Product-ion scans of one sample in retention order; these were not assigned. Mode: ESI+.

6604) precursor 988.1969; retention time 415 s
strong (>30%): 664.1483
medium (5-30%): 524.0738 542.0916 874.4852

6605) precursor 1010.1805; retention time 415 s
strong (>30%): 564.0695 686.1304
medium (5-30%): 524.0770 542.0883 546.0745 639.0092 664.1519 734.2193 870.1144 888.0901 910.0825 1010.1935

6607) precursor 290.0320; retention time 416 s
strong (>30%): 44.0505 58.0683 70.0702 84.0469 90.0594 114.0646 116.0726 129.0693 141.0529 152.0760 153.0689 175.1262 182.9770 183.9535 187.0639 200.9820 201.9734 215.0592
medium (5-30%): 60.0533 75.0300 80.0538 88.0410 108.0521 110.9714 124.0169 125.0756 126.0630 138.0595

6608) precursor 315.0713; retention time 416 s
strong (>30%): 97.0298
medium (5-30%): 69.0376 70.0667 72.0832 75.0556 85.0445 96.0494 114.0646 117.0665 129.1076 145.0635 182.0504 182.9694 187.1120
weak (<5%): 41.0406 84.0469 86.0232 98.9790 115.0423 116.0726 121.8696 124.0419 125.0379 127.0464 140.0233 153.0672 154.0180 169.0847

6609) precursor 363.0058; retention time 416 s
strong (>30%): 136.0671 262.1574
medium (5-30%): 60.0468 70.0690 74.0654 112.0414 115.0860 129.1076 136.9373 145.0635 147.1154 148.0681 150.0619 158.1015 169.1450 171.0126 184.0774 190.0823 191.0756 215.0263 227.1197 230.0796 244.1400 247.1068 248.0909 276.1818 315.0890 346.0651

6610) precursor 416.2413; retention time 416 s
strong (>30%): 416.2438
medium (5-30%): 70.0667 127.0955 129.0549 158.1015 175.1281 212.1467 255.1553 312.1895 329.1985 359.1699 374.2237 381.2049 398.2218 399.2124 405.3743
weak (<5%): 136.0638 136.9307 140.0848 155.0838 156.0707 172.9699 181.1073 195.1220 215.1211 224.1179 226.1232 227.1112

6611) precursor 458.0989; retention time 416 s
strong (>30%): 97.0312 180.0931
medium (5-30%): 88.0410 114.0721 116.0393 134.0500 136.0638 212.0546 247.1002
weak (<5%): 74.0243 113.0373 129.0996 151.0604 343.1562 416.2552 458.1048

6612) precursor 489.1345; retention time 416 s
strong (>30%): 184.0774 264.0471 360.0707
medium (5-30%): 226.0915 378.0832 489.1320
weak (<5%): 280.1053

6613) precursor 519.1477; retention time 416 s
strong (>30%): 179.0536 212.0444 264.0517 308.1008 347.0278
medium (5-30%): 76.0242 112.0518 114.0646 162.0274 184.0793 195.0140 215.0592 226.0873 233.0694 245.0719 246.0343 360.0681 378.0941 489.1320 489.2408

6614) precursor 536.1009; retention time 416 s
strong (>30%): 212.0505
medium (5-30%): 114.0691 281.0635 415.0519
weak (<5%): 503.1241

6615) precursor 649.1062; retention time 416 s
strong (>30%): 97.0326 325.0579
medium (5-30%): 212.0485 213.0217 227.0709 348.0863
weak (<5%): 113.0358 136.0654 195.0160

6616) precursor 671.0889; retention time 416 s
strong (>30%): 347.0409

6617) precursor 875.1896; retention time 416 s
strong (>30%): 664.1445
medium (5-30%): 347.0357 524.0737 542.0882

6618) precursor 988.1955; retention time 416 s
strong (>30%): 664.1445
medium (5-30%): 542.0849
weak (<5%): 524.0737 875.4785

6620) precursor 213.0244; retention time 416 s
strong (>30%): 44.0524 45.0552 70.0690 115.0755 123.0017 123.9825 124.9829
medium (5-30%): 43.0314 69.0306 79.0573 80.9794 83.0642 87.0561 88.0673 90.0594 91.0625 95.0589 97.0340 98.0041 104.9874 110.0731 110.9773 116.0726 127.1303 129.0453 133.0787 178.0995 196.0182

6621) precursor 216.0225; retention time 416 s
strong (>30%): 44.0524 69.0341 70.0678 80.0488 84.0366 86.0975 88.0607 90.0607 96.0467 101.0393 110.1513 121.1013 123.0017 123.9825 130.9393 136.0556 138.0562 139.9900 141.8719 143.8524 145.0533 145.9671 146.8854 148.1673 148.9381 151.9512 153.1437 198.7885

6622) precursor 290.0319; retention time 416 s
strong (>30%): 44.0496 90.0581 114.0691 116.0726 141.0545 182.9656 183.9573 201.9655 254.0095
medium (5-30%): 41.0352 70.0690 72.0844 84.0456 124.0779 126.0567 129.0677 130.0531 132.0836 157.9726 158.0998 169.9703 175.1262 187.0639 200.9860 215.0572 226.0091 254.9960 273.1400

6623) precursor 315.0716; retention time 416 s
strong (>30%): 70.0667 97.0312
medium (5-30%): 72.0462 75.0580 84.0817 86.0337 96.0494 98.9888 103.0524 114.0571 129.1060 153.0724 171.0824 182.0504 183.9516 187.1158 212.0342 257.0851

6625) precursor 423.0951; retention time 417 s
strong (>30%): 97.0312 212.0505
medium (5-30%): 90.0567 113.0373 114.0691 194.0379
weak (<5%): 98.0333

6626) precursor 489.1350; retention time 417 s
strong (>30%): 264.0494 360.0734
medium (5-30%): 184.0793 378.0859
weak (<5%): 226.0894 489.1320

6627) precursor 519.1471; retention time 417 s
strong (>30%): 179.0536 264.0517 308.1032 360.0707
medium (5-30%): 76.0230 162.0238 184.0774 195.0140 212.0485 226.0830 233.0651 280.1030 347.0435 378.0832
weak (<5%): 120.9684 235.0043 246.0299 489.1320

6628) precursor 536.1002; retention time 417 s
strong (>30%): 212.0485
medium (5-30%): 114.0661
weak (<5%): 90.0581 281.0588 415.0433

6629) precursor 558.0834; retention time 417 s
strong (>30%): 136.0507 212.0505 216.0228 234.0315
medium (5-30%): 129.1028 162.9948 213.1284 214.1246 235.0043 247.0980 281.0564 313.9873 347.0357 386.0356

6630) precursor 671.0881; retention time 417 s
strong (>30%): 347.0383
medium (5-30%): 216.0207 671.0874
weak (<5%): 348.0785

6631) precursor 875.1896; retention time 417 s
strong (>30%): 664.1409
medium (5-30%): 347.0409 524.0673 542.0882
weak (<5%): 428.0651 671.0837

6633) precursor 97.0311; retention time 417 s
strong (>30%): 41.0424 42.0370 46.0177 52.0200 54.9531 58.0790 59.0869 60.0414 67.0185 67.9235 69.0458 70.0314 76.1076 78.0583 79.0273 80.9516 81.9689 86.1198 91.8932

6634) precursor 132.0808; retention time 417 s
strong (>30%): 44.0505
medium (5-30%): 43.0305 62.9329 68.0522 86.0611
weak (<5%): 42.0342 90.0595

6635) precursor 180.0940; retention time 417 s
strong (>30%): 107.0291 110.0746 135.0706 163.0667
medium (5-30%): 42.0370 45.0325 56.0503 56.9673 60.0588 68.0510 69.0458 79.0323 80.0136 81.0478 83.0604 86.0337 95.0617 97.0396 109.0405 121.0426 138.0712 139.0638 149.0531 151.0691 152.0622 164.0624 165.0666 180.0951

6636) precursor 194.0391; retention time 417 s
strong (>30%): 42.0351 44.0505 60.0795 70.0632 114.0692 118.0341 135.0674 148.0460
medium (5-30%): 56.0524 58.9962 60.9936 69.0365 73.0085 92.0590 100.0248 107.0800 110.0761 112.0236 113.0359 121.0303 123.0002 134.1054 138.0761 139.0638 150.1050 163.0613 179.0913 180.0970

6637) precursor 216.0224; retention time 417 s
strong (>30%): 44.0515 136.0524
medium (5-30%): 41.0136 55.0500 70.0702 87.0587 88.0015 88.9890 101.0408 112.0712 114.0692 141.8569 142.1400 144.1779 144.8673 144.9705 147.0848 148.0802 148.9416 149.1921 152.0449 153.0516 154.8529 156.8583 160.9310 166.1463 184.1481 189.0337

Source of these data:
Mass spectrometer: ABI Sciex 6600 TripleTOF
Study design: Untargeted metabolomics of MCF-7 breast cancer cells comparing control cells with YEATS4 knockdown cells. The study tests how this histone crotonylation reader affects fatty acid metabolism. Pooled QC samples were also run.
Sample: run type: pooled QC; chromatography: Reversed phase; ACQUITY UPLC BEH Amide (100 x 2.1mm,1.7um); sample source: MCF-7 cell; material: Breast cancer cells; treatment: quality control
Study: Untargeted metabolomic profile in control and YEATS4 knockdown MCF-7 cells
